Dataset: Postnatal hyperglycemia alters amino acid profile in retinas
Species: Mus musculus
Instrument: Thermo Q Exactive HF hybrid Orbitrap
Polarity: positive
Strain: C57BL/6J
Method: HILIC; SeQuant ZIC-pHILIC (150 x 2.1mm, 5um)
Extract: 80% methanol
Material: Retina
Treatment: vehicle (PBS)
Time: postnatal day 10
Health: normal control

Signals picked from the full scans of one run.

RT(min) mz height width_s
2.42 142.0862 4.2e4 30
2.42 625.5191 3.9e4 16
2.42 924.2691 3.7e4 10
2.42 812.6540 3.6e4 7
2.42 780.5895 3.5e4 11
2.42 147.9836 3.4e4 147
2.42 103.1316 3.4e4 96
2.45 554.1760 3.9e5 16
2.45 628.1949 2.6e5 14
2.45 804.5536 2.4e5 22
2.45 746.6058 2.3e5 22
2.45 720.5546 2.3e5 22
2.45 718.5385 2.0e5 28
2.45 746.5699 2.0e5 17
2.45 702.2138 1.9e5 12
2.45 654.3317 1.4e5 13
2.45 776.2323 1.1e5 12
2.45 744.5541 1.0e5 13
2.45 720.5911 8.3e4 14
2.45 734.2079 7.4e4 24
2.45 759.6373 5.8e4 32
2.45 858.6006 5.6e4 19
2.45 416.3730 5.5e4 16
2.45 719.5778 5.4e4 17
2.45 391.2838 4.1e4 16
2.45 692.5225 4.1e4 15
2.45 362.2974 4.0e4 11
2.45 692.5587 3.9e4 12
2.45 818.6055 3.4e4 13
2.48 740.5225 1.4e5 25
2.48 760.2046 7.4e4 20
2.48 371.4418 6.4e4 16
2.48 445.1196 5.7e4 17
2.48 388.4772 5.5e4 12
2.48 290.1888 5.2e4 18
2.48 437.4101 3.4e4 9
2.51 756.5535 3.7e5 31
2.51 480.1570 3.4e5 16
2.51 780.5542 2.7e5 24
2.51 778.5384 2.5e5 17
2.51 463.1302 1.6e5 16
2.51 364.3570 1.5e5 16
2.51 371.1009 1.4e5 14
2.51 830.5698 1.1e5 21
2.51 440.3156 1.0e5 16
2.51 664.4627 8.3e4 19
2.51 767.5417 7.6e4 20
2.51 815.6352 7.1e4 22
2.51 850.2513 6.4e4 13
2.51 860.6156 5.5e4 12
2.51 787.6686 5.2e4 30
2.51 812.5215 4.7e4 13
2.51 520.3685 4.6e4 11
2.51 716.5226 4.3e4 15
2.51 779.5775 3.9e4 16
2.54 366.3728 2.9e5 19
2.54 389.1112 2.7e5 17
2.54 406.1379 1.9e5 14
2.54 754.5378 1.6e5 27
2.54 352.3206 1.4e5 19
2.54 565.3154 9.5e4 17
2.54 190.0713 7.7e4 14
2.54 616.4631 7.4e4 18
2.54 344.2615 7.2e4 18
2.54 453.4050 7.1e4 14
2.54 768.5891 5.0e4 11
2.54 766.5744 4.3e4 17
2.54 489.2271 4.0e4 14
2.54 340.3570 3.3e4 11
2.57 708.5446 3.7e5 24
2.57 678.5069 3.3e5 23
2.57 356.3518 2.9e5 22
2.57 312.3257 2.5e5 18
2.57 354.3363 2.1e5 16
2.57 310.3100 1.9e5 19
2.57 347.2478 1.8e5 18
2.57 355.3678 1.7e5 22
2.57 297.0821 1.4e5 19
2.57 472.1785 1.3e5 16
2.57 805.5572 1.2e5 24
2.57 362.3413 1.2e5 17
2.57 728.5219 1.2e5 39
2.57 308.2944 1.1e5 17
2.57 718.5745 1.1e5 22
2.57 430.2434 1.0e5 18
2.57 620.4369 9.9e4 21
2.57 506.2536 9.3e4 18
2.57 576.4108 8.5e4 17
2.57 342.3364 7.8e4 21
2.57 387.2792 7.3e4 12
2.57 528.4107 7.2e4 18
2.57 370.2769 6.7e4 19
2.57 702.5432 6.6e4 16
2.57 346.2735 5.5e4 17
2.57 774.5998 5.4e4 19
2.57 184.0732 5.1e4 20
2.57 264.0899 4.0e4 14
2.60 294.2061 2.5e5 18
2.60 550.2327 2.4e5 17
2.60 223.0636 2.3e5 16
2.60 466.1754 2.1e5 16
2.60 101.0602 2.1e5 24
2.60 336.3256 1.5e5 19
2.60 350.3044 1.4e5 19
2.60 328.4263 1.2e5 23
2.60 285.2208 1.1e5 19
2.60 405.2894 1.1e5 14
2.60 364.2689 1.0e5 177
2.60 452.3216 9.6e4 16
2.60 299.2579 9.2e4 20
2.60 303.2315 7.9e4 14
2.60 484.3841 6.5e4 17
2.60 306.2424 5.8e4 14
2.60 572.4368 5.8e4 12
2.60 440.3577 5.7e4 14
2.60 256.8501 5.5e4 11
2.60 708.4892 5.3e4 14
2.60 468.1908 4.5e4 7
2.60 449.1487 4.0e4 7
2.60 83.0472 3.8e4 28
2.63 307.1900 2.8e5 14
2.63 328.2133 1.9e5 19
2.63 332.1190 1.6e5 17
2.63 328.2478 1.4e5 16
2.63 283.1610 8.6e4 12
2.63 320.2581 6.8e4 17
2.63 331.0017 6.5e4 18
2.63 360.3259 6.0e4 9
2.63 340.2843 6.0e4 16
2.63 409.2806 5.9e4 11
2.63 334.3099 4.3e4 14
2.63 599.3905 3.9e4 10
2.63 420.3107 3.5e4 10
2.65 272.2005 2.4e5 16
2.65 279.1587 2.1e5 18
2.65 416.2273 1.7e5 16
2.65 286.2373 1.7e5 16
2.65 271.2263 1.3e5 14
2.65 306.2788 9.6e4 17
2.65 348.2893 9.2e4 18
2.65 111.0444 9.0e4 30
2.65 320.2429 7.9e4 177
2.65 288.2529 7.3e4 13
2.65 357.3553 6.3e4 24
2.65 415.2111 6.1e4 15
2.65 312.2167 5.3e4 13
2.65 461.6191 4.4e4 20
2.68 279.2315 4.1e5 15
2.68 314.3049 4.0e5 18
2.68 703.5749 3.7e5 35
2.68 442.3371 3.1e5 16
2.68 327.0077 3.0e5 13
2.68 177.0965 2.9e5 14
2.68 223.1576 2.7e5 7
2.68 149.0557 2.5e5 16
2.68 260.1676 2.5e5 15
2.68 329.0046 2.4e5 15
2.68 277.1796 2.3e5 13
2.68 500.3793 1.9e5 16
2.68 221.1170 1.8e5 16
2.68 404.3561 1.7e5 7
2.68 369.1691 1.7e5 15
2.68 328.4304 1.7e5 9
2.68 282.2788 1.5e5 18
2.68 295.1900 1.3e5 15
2.68 295.2265 1.3e5 16
2.68 429.2067 1.2e5 15
2.68 263.2002 1.2e5 13
2.68 558.4214 1.1e5 16
2.68 325.2006 1.0e5 17
2.68 161.0959 1.0e5 12
2.68 276.2165 1.0e5 15
2.68 387.3200 9.8e4 7
2.68 297.2421 9.5e4 15
2.68 262.1434 9.1e4 18
2.68 316.2843 8.3e4 12
2.68 294.2273 7.9e4 9
2.68 322.0775 7.2e4 17
2.68 83.0491 6.9e4 39
2.68 532.3845 6.9e4 18
2.68 314.2685 6.5e4 18
2.68 326.1959 6.4e4 11
2.68 280.2632 6.0e4 21
2.68 655.6350 6.0e4 10
2.68 180.1593 5.9e4 155
2.68 241.1796 5.9e4 39
2.68 349.1068 5.7e4 21
2.68 266.1384 5.6e4 15
2.68 244.2268 5.2e4 11
2.68 256.2631 5.2e4 16
2.68 165.0545 5.0e4 7
2.68 353.4290 4.2e4 19
2.71 236.1126 4.1e5 11
2.71 338.1415 3.2e5 14
2.71 731.6064 2.8e5 36
2.71 508.1803 2.5e5 15
2.71 432.2378 2.2e5 18
2.71 239.1274 1.9e5 18
2.71 277.7115 1.8e5 21
2.71 246.0977 1.3e5 13
2.71 277.2158 1.2e5 16
2.71 147.0651 1.2e5 18
2.71 129.0546 1.2e5 22
2.71 159.0651 1.1e5 11
2.71 507.1842 7.9e4 13
2.71 237.1120 7.9e4 15
2.71 245.0781 7.2e4 10
2.71 340.1938 6.8e4 13
2.71 134.0964 6.7e4 21
2.71 338.1958 5.2e4 9
2.71 329.2156 4.9e4 14
2.71 171.1378 4.7e4 14
2.71 321.1695 4.4e4 7
2.71 299.0615 3.5e4 9
2.74 177.0117 3.2e5 10
2.74 331.2162 3.2e5 16
2.74 223.0358 3.1e5 10
2.74 148.9902 2.8e5 10
2.74 258.2060 2.4e5 14
2.74 210.1347 2.0e5 10
2.74 272.2580 2.0e5 18
2.74 413.1761 1.7e5 13
2.74 235.1327 1.4e5 19
2.74 409.1618 1.3e5 14
2.74 91.0548 1.2e5 18
2.74 387.0427 1.1e5 13
2.74 119.0493 9.7e4 19
2.74 570.2828 8.0e4 16
2.74 485.3584 7.6e4 19
2.74 203.1063 7.3e4 18
2.74 286.2736 6.4e4 19
2.74 508.2223 6.4e4 12
2.74 380.2329 5.6e4 16
2.74 209.0595 5.2e4 10
2.74 265.1794 4.8e4 10
2.74 272.2216 4.7e4 18
2.74 190.0024 4.7e4 7
2.74 286.2010 4.2e4 17
2.74 186.9365 3.3e4 35
2.77 526.2928 4.1e5 20
2.77 116.0531 3.6e5 16
2.77 288.1048 3.5e5 14
2.77 215.1575 2.7e5 13
2.77 223.1556 2.3e5 13
2.77 568.3398 2.2e5 20
2.77 118.0654 2.0e5 18
2.77 206.0666 1.5e5 13
2.77 225.1483 1.5e5 16
2.77 404.0558 1.3e5 8
2.77 253.1794 1.0e5 16
2.77 290.1417 1.0e5 11
2.77 335.2210 9.7e4 13
2.77 281.1015 9.4e4 15
2.77 256.1693 9.3e4 8
2.77 148.0392 8.2e4 11
2.77 249.1119 7.7e4 16
2.77 326.1781 7.6e4 16
2.77 269.2107 6.8e4 14
2.77 302.1958 6.5e4 14
2.77 244.1541 6.5e4 11
2.77 213.0909 6.5e4 20
2.77 213.1484 6.1e4 10
2.77 241.0856 5.8e4 9
2.77 251.1636 5.3e4 24
2.77 302.2323 5.2e4 8
2.79 194.1399 3.2e5 9
2.79 524.3712 3.2e5 22
2.79 177.1132 1.6e5 9
2.79 404.3515 1.5e5 13
2.79 370.2584 1.2e5 14
2.79 367.2686 1.2e5 13
2.79 217.1221 1.1e5 17
2.79 387.3157 9.0e4 13
2.79 232.1693 8.4e4 13
2.79 426.3575 8.2e4 16
2.79 308.2063 7.7e4 9
2.79 456.3168 7.4e4 9
2.79 260.0770 6.8e4 14
2.79 163.0752 6.8e4 9
2.79 197.1535 6.1e4 12
2.79 249.1480 5.5e4 19
2.79 269.1744 4.7e4 28
2.79 300.3822 4.3e4 16
2.81 295.1801 3.1e5 17
2.81 218.0666 2.1e5 13
2.81 158.1539 1.8e5 14
2.81 191.1639 1.7e5 14
2.81 482.3239 1.6e5 21
2.81 309.0756 1.4e5 14
2.81 502.2924 1.4e5 19
2.81 192.1381 9.5e4 12
2.81 420.2014 7.6e4 10
2.81 321.0757 6.5e4 26
2.81 235.1691 6.4e4 17
2.81 428.3731 5.9e4 17
2.81 265.1432 5.9e4 19
2.81 324.1260 5.6e4 11
2.81 267.0617 5.5e4 6
2.81 211.1690 5.0e4 11
2.81 244.1363 4.4e4 13
2.81 297.0721 4.0e4 8
2.84 326.2533 3.6e5 12
2.84 309.2268 3.5e5 14
2.84 229.1990 2.4e5 8
2.84 522.3554 2.1e5 21
2.84 228.1956 1.7e5 17
2.84 238.0302 1.3e5 8
2.84 298.1469 1.3e5 16
2.84 225.2565 1.0e5 8
2.84 267.1587 9.6e4 24
2.84 237.1482 9.4e4 11
2.84 274.1644 9.3e4 9
2.84 218.1209 6.7e4 7
2.84 448.3420 6.5e4 16
2.84 328.1538 6.4e4 13
2.84 201.1272 5.4e4 11
2.84 625.2756 5.3e4 9
2.84 273.1740 5.2e4 8
2.84 195.1014 5.2e4 11
2.84 252.9842 4.9e4 29
2.84 545.3432 3.6e4 8
2.86 207.1589 1.3e5 11
2.86 203.1210 1.3e5 9
2.86 230.1345 1.2e5 13
2.86 224.1277 1.1e5 13
2.86 304.1804 1.0e5 18
2.86 224.1854 9.5e4 11
2.86 243.1273 9.4e4 11
2.86 181.1222 9.0e4 25
2.86 217.1067 8.8e4 15
2.86 260.1312 8.6e4 18
2.89 251.1274 1.9e5 13
2.89 255.1587 1.5e5 12
2.89 276.1382 8.9e4 11
2.89 234.1337 8.6e4 15
2.89 260.1854 7.7e4 18
2.89 219.1380 7.7e4 20
2.89 233.1173 7.2e4 13
2.89 172.1694 7.1e4 12
2.89 223.1327 7.0e4 15
2.89 163.1116 6.2e4 6
2.89 283.1586 5.6e4 10
2.89 259.9820 5.3e4 23
2.89 227.1641 4.0e4 19
2.92 88.0221 3.4e5 17
2.92 258.1156 2.9e5 18
2.92 229.0736 2.3e5 14
2.92 130.0322 2.2e5 18
2.92 202.1223 1.9e5 17
2.92 178.0354 1.9e5 11
2.92 229.2006 1.8e5 8
2.92 400.3419 1.6e5 21
2.92 624.2721 1.4e5 13
2.92 149.0596 1.2e5 9
2.92 544.3396 1.1e5 20
2.92 211.1328 1.1e5 32
2.92 398.2747 1.1e5 13
2.92 226.1931 1.0e5 15
2.92 222.0859 9.5e4 15
2.92 246.1699 9.4e4 21
2.92 449.3849 9.1e4 8
2.92 236.1278 9.0e4 16
2.92 518.3214 7.4e4 15
2.92 239.1639 6.8e4 21
2.92 439.0840 6.6e4 15
2.92 222.0418 6.4e4 8
2.92 189.0464 6.4e4 13
2.92 312.2378 5.8e4 8
2.92 179.1065 5.7e4 20
2.92 86.0065 5.6e4 15
2.92 255.1697 5.1e4 16
2.92 671.3329 4.9e4 8
2.92 151.1116 4.8e4 24
2.92 139.1117 4.8e4 28
2.92 253.1429 4.6e4 20
2.92 210.0576 4.2e4 13
2.94 220.0886 3.2e5 13
2.94 285.2479 3.0e5 8
2.94 332.0848 2.6e5 18
2.94 317.1890 1.8e5 9
2.94 369.3513 1.7e5 20
2.94 437.3483 1.4e5 9
2.94 334.0830 1.4e5 15
2.94 360.9774 1.3e5 18
2.94 211.0964 1.0e5 11
2.94 494.3241 8.1e4 16
2.94 454.2925 8.0e4 16
2.94 519.1884 7.9e4 11
2.94 241.1541 7.1e4 30
2.94 295.2113 7.1e4 6
2.94 268.2113 6.7e4 6
2.94 237.9667 6.6e4 10
2.94 121.1013 6.2e4 26
2.94 193.1221 5.9e4 22
2.94 188.1643 5.7e4 13
2.94 218.1539 5.7e4 19
2.94 228.1230 5.6e4 20
2.94 209.1535 5.3e4 24
2.94 243.1158 4.8e4 7
2.94 480.3081 4.5e4 9
